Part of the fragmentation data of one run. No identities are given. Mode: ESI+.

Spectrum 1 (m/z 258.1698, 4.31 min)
83.0819 <23>, 83.0870 <75>, 84.0407 <43>, 84.0458 <179>, 116.0705 <554>, 144.0655 <999>, 158.0813 <165>, 159.0652 <223>, 176.0918 <449>, 198.1137 <29>, 198.1490 <287>, 230.0800 <20>, 240.1218 <20>, 258.1680 <782>

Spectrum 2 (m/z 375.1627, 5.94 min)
115.0406 <27>, 123.0812 <13>, 188.0347 <14>, 214.0979 <28>, 259.0789 <612>, 287.1037 <32>, 287.1291 <16>, 300.1343 <58>, 301.1403 <20>, 315.1321 <17>, 329.1449 <14>, 342.1435 <22>, 343.0195 <13>, 343.0916 <14>, 343.1288 <41>, 344.1709 <18>, 357.1454 <19>, 375.1619 <999>

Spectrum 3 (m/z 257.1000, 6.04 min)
157.0494 <9>, 175.0867 <29>, 183.0821 <8>, 183.1164 <10>, 186.1025 <287>, 197.0957 <14>, 197.1322 <7>, 199.1357 <6>, 211.1094 <11>, 211.1499 <7>, 214.0974 <257>, 215.1073 <9>, 225.0945 <10>, 229.1021 <16>, 229.1224 <7>, 229.1355 <6>, 238.1437 <7>, 239.1469 <21>, 241.1216 <8>, 242.1067 <14>, 257.1037 <999>

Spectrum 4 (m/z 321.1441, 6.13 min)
85.0764 <35>, 99.0448 <41>, 162.1026 <803>, 188.0819 <999>, 192.1388 <54>, 204.1131 <33>, 206.0922 <39>, 209.1649 <215>, 238.1439 <40>, 244.0973 <36>, 258.1110 <48>, 262.1078 <70>, 276.1222 <67>, 278.1504 <314>, 286.1445 <40>, 290.1028 <53>, 290.1388 <169>, 304.1232 <78>, 304.1564 <76>, 304.2000 <121>, 304.2286 <65>, 321.1472 <33>

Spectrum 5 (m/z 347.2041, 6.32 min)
162.0792 <12>, 166.0498 <7>, 173.0716 <11>, 175.0868 <218>, 201.0659 <10>, 202.0733 <7>, 204.0896 <28>, 205.0982 <6>, 231.0768 <20>, 232.0840 <38>, 233.0923 <233>, 269.0949 <10>, 283.1330 <10>, 287.1030 <15>, 301.1173 <20>, 301.1494 <8>, 315.0988 <9>, 315.1346 <13>, 319.1305 <10>, 329.1146 <17>, 329.1497 <9>, 347.2060 <999>

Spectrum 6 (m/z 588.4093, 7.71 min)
122.0711 <26>, 588.4091 <999>

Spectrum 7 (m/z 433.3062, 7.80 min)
74.0603 <48>, 81.0697 <68>, 107.0855 <90>, 109.0647 <61>, 110.0964 <75>, 121.1015 <65>, 124.1125 <46>, 133.1020 <56>, 141.0911 <126>, 150.1279 <107>, 156.1023 <246>, 161.1331 <108>, 170.1179 <294>, 194.1183 <65>, 196.1339 <226>, 203.1430 <157>, 212.1286 <56>, 220.1705 <46>, 260.2010 <65>, 415.2965 <542>, 416.3042 <91>, 433.3091 <999>

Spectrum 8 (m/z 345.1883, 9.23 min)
162.0549 <8>, 189.0654 <7>, 257.0936 <11>, 257.1281 <7>, 271.1102 <16>, 273.1669 <13>, 281.1548 <6>, 285.1235 <22>, 285.1503 <7>, 289.1540 <11>, 295.1080 <6>, 299.1022 <7>, 299.1410 <8>, 299.1669 <6>, 313.0845 <6>, 313.1202 <29>, 317.1491 <12>, 327.0983 <6>, 327.1334 <12>, 327.1620 <6>, 345.1907 <999>

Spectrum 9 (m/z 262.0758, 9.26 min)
234.0813 <584>, 235.0843 <48>, 262.0762 <999>

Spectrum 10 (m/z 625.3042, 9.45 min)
122.0712 <999>

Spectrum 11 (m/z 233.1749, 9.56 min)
105.0696 <269>, 107.0492 <276>, 131.0851 <447>, 145.0648 <273>, 145.1009 <811>, 156.1016 <287>, 159.0806 <588>, 159.1168 <977>, 173.0598 <312>, 173.0961 <999>, 173.1324 <692>, 187.0751 <382>, 187.1118 <751>, 187.1477 <907>, 191.0704 <311>, 191.1067 <597>, 191.1431 <273>, 205.1022 <381>, 205.1211 <515>, 215.1053 <653>, 215.1429 <688>, 218.1100 <402>

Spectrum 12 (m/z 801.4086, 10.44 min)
122.0713 <999>

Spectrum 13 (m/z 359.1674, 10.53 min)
142.0867 <7>, 241.1237 <6>, 243.1147 <12>, 259.1706 <7>, 271.1088 <6>, 285.1251 <13>, 299.1050 <7>, 299.2031 <7>, 313.1470 <6>, 313.1904 <11>, 317.1501 <11>, 323.2028 <8>, 341.1764 <8>, 341.2156 <9>, 359.1717 <999>

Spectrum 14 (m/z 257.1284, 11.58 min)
120.0441 <24>, 122.0602 <26>, 184.1120 <74>, 187.0872 <33>, 197.0829 <49>, 200.0941 <84>, 201.1035 <40>, 201.1389 <89>, 211.0870 <25>, 212.1070 <230>, 213.0660 <48>, 214.1077 <65>, 214.1233 <26>, 227.0815 <46>, 228.0890 <386>, 229.0987 <360>, 229.1335 <999>, 239.1207 <53>, 240.1024 <67>, 241.0968 <48>, 242.1051 <503>, 257.1300 <770>

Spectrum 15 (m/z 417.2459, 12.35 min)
345.1898 <12>, 385.1624 <6>, 417.2487 <999>

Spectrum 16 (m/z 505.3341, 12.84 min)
184.0736 <5>, 433.1930 <6>, 505.3354 <999>

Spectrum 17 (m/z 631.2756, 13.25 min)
451.2509 <33>, 483.2756 <80>, 500.2418 <84>, 506.2314 <54>, 509.2571 <34>, 511.2701 <105>, 512.2765 <55>, 527.2657 <235>, 528.2715 <74>, 537.2495 <224>, 538.2693 <96>, 543.3132 <178>, 544.3147 <60>, 556.2852 <56>, 569.2947 <191>, 570.2800 <89>, 587.1698 <55>, 587.2135 <123>, 587.3068 <999>, 588.2162 <45>, 588.3103 <393>, 613.2883 <39>

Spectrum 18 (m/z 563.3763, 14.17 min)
104.1068 <456>, 123.0798 <351>, 184.0732 <999>

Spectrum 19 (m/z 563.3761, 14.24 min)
123.0800 <482>, 184.0736 <999>

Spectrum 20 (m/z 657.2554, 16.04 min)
495.2402 <117>, 510.2241 <69>, 511.2332 <640>, 512.2390 <192>, 525.1145 <50>, 525.1472 <68>, 525.2268 <999>, 526.2299 <216>, 526.2934 <52>, 535.2348 <142>, 536.2397 <125>, 537.2316 <95>, 539.1621 <64>, 539.2286 <858>, 540.2322 <250>, 553.2449 <131>, 558.2491 <51>, 570.2466 <345>, 571.2512 <98>, 585.2705 <55>, 597.2538 <249>, 598.2587 <72>

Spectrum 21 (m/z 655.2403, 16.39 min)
447.2202 <41>, 475.2123 <44>, 477.2284 <109>, 493.2241 <97>, 503.2108 <54>, 507.2387 <186>, 508.1548 <54>, 508.1859 <54>, 508.2473 <999>, 509.2375 <178>, 510.2239 <58>, 523.2353 <160>, 524.2397 <79>, 533.2181 <125>, 534.2251 <205>, 535.2430 <47>, 537.1479 <43>, 537.2128 <431>, 538.2145 <50>, 551.2289 <88>, 568.2502 <195>, 595.2409 <115>

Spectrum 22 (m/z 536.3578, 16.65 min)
86.0961 <42>, 104.1068 <999>, 132.1019 <229>, 536.3572 <137>

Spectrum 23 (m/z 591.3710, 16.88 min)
184.0737 <999>, 208.8624 <923>

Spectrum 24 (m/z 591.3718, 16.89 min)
104.1070 <981>, 184.0738 <999>, 263.0977 <945>

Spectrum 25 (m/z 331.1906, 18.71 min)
330.1023 <249>, 330.3376 <6>, 331.0572 <54>, 331.1032 <999>

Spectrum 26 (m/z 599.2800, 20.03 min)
422.2470 <24>, 423.2467 <30>, 439.2119 <24>, 453.2194 <59>, 467.2357 <30>, 468.2425 <47>, 479.2707 <82>, 503.2441 <35>, 504.2460 <38>, 505.2506 <217>, 509.2853 <54>, 510.2955 <56>, 511.2968 <215>, 526.2625 <23>, 535.2849 <23>, 537.2764 <203>, 553.2796 <76>, 554.2836 <103>, 555.1791 <45>, 555.2167 <92>, 555.3034 <999>, 581.2664 <32>

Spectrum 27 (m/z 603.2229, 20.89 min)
444.2310 <73>, 471.2187 <89>, 472.2253 <58>, 482.2107 <111>, 483.2289 <108>, 484.2028 <89>, 497.2113 <48>, 498.1144 <61>, 498.1472 <99>, 498.2198 <999>, 499.1544 <78>, 499.2122 <839>, 500.2329 <129>, 520.2275 <134>, 526.2165 <73>, 527.1459 <104>, 527.2242 <872>, 528.2170 <90>, 529.2040 <207>, 543.2210 <78>, 544.2126 <50>, 548.2248 <55>

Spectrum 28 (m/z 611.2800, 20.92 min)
461.2232 <125>, 477.2353 <108>, 478.2382 <108>, 487.2403 <379>, 501.2344 <89>, 503.2585 <81>, 504.2601 <89>, 505.2560 <225>, 515.2403 <122>, 517.2670 <367>, 523.2678 <138>, 532.2599 <202>, 533.1806 <121>, 533.2631 <999>, 543.2495 <111>, 550.2707 <105>, 551.2773 <247>, 552.2836 <409>, 561.1727 <82>, 561.2608 <625>, 579.2747 <182>, 593.2900 <336>

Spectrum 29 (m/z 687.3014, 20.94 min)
455.2429 <272>, 469.2594 <495>, 470.2652 <553>, 491.2467 <212>, 499.2338 <471>, 500.2392 <306>, 505.2228 <214>, 513.2494 <445>, 514.2540 <381>, 551.2653 <589>, 552.2698 <281>, 553.2628 <999>, 554.2662 <465>, 555.3022 <297>, 556.3032 <295>, 563.2470 <269>, 569.2949 <278>, 583.3120 <693>, 584.3157 <357>, 600.3155 <649>, 601.3199 <273>, 627.3067 <303>

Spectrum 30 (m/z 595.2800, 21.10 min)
448.2304 <29>, 449.2337 <26>, 460.2327 <23>, 461.2276 <75>, 462.2343 <100>, 463.2404 <61>, 464.2581 <21>, 478.2791 <20>, 489.2683 <23>, 493.2672 <25>, 494.2719 <33>, 506.2411 <27>, 507.2446 <68>, 533.2552 <65>, 534.1938 <21>, 534.2581 <241>, 535.1597 <54>, 535.1965 <96>, 535.2607 <999>, 566.2615 <26>, 567.3055 <44>

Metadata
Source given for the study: environmental samples
Acquired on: Q Exactive
Preparation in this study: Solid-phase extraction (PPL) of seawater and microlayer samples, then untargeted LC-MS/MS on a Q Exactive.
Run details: extract: solid-phase extraction (PPL); material: total organic matter; setting: seaspray mesocosm
Project: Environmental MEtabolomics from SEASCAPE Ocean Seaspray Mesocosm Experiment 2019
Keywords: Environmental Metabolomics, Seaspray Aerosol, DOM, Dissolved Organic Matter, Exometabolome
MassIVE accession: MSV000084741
